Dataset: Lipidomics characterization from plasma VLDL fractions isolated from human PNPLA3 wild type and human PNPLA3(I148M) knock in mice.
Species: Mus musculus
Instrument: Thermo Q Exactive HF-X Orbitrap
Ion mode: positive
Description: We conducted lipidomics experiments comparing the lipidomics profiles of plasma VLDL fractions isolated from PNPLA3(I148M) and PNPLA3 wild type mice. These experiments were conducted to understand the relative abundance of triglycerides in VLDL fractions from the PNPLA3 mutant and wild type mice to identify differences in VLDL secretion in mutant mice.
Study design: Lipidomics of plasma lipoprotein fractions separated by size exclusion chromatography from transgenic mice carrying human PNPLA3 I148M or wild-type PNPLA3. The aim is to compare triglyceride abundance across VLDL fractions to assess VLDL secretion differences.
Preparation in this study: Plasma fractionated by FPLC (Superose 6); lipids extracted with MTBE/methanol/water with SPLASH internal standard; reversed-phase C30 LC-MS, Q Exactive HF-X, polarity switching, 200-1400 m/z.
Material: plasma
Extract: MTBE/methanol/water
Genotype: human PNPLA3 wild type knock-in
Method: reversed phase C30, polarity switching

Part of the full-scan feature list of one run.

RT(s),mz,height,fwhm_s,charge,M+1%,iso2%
73,304.1752,2.0e5,9,-,-,-
73,223.1692,1.7e5,11,-,-,-
73,265.2011,1.6e5,10,-,-,-
73,272.2219,1.5e5,13,-,-,-
73,227.1642,1.4e5,12,-,-,-
73,206.1176,1.4e5,12,-,-,-
73,337.1976,1.3e5,15,-,-,-
73,258.2064,1.3e5,18,-,-,-
73,295.1880,1.3e5,28,-,-,-
73,282.2274,1.3e5,8,-,-,-
73,384.2957,1.3e5,8,-,-,-
73,293.1088,1.2e5,9,-,-,-
73,204.1747,1.2e5,16,-,-,-
73,325.1987,1.1e5,20,-,-,-
74,279.0932,4.4e5,12,1,24,-
74,292.2118,1.3e5,12,-,-,-
74,272.1854,1.2e5,16,-,-,-
74,314.1809,1.2e5,11,-,-,-
74,240.1311,1.2e5,12,-,-,-
74,241.1796,1.1e5,12,-,-,-
75,255.1952,1.2e5,16,-,-,-
76,357.9560,3.1e5,10,-,-,-
76,253.1787,1.3e5,14,-,-,-
77,235.1905,1.7e5,10,-,-,-
77,271.2266,1.5e5,12,-,-,-
77,359.9540,1.5e5,11,-,-,-
77,340.2115,1.4e5,13,-,-,-
77,237.1848,1.4e5,23,-,-,-
79,310.2352,1.7e5,12,-,-,-
79,292.1903,1.2e5,14,-,-,-
79,376.2591,2.1e5,10,-,-,-
79,306.2902,1.9e5,12,-,-,-
80,230.1904,4.3e5,6,1,21,-
80,277.1428,3.0e5,13,-,-,-
80,393.2858,2.7e5,12,1,29,-
80,312.1799,1.3e5,17,-,-,-
80,321.2271,1.3e5,8,-,-,-
81,255.1564,5.1e5,19,-,-,-
81,338.2535,4.4e5,7,-,-,-
81,294.2274,3.9e5,10,-,-,-
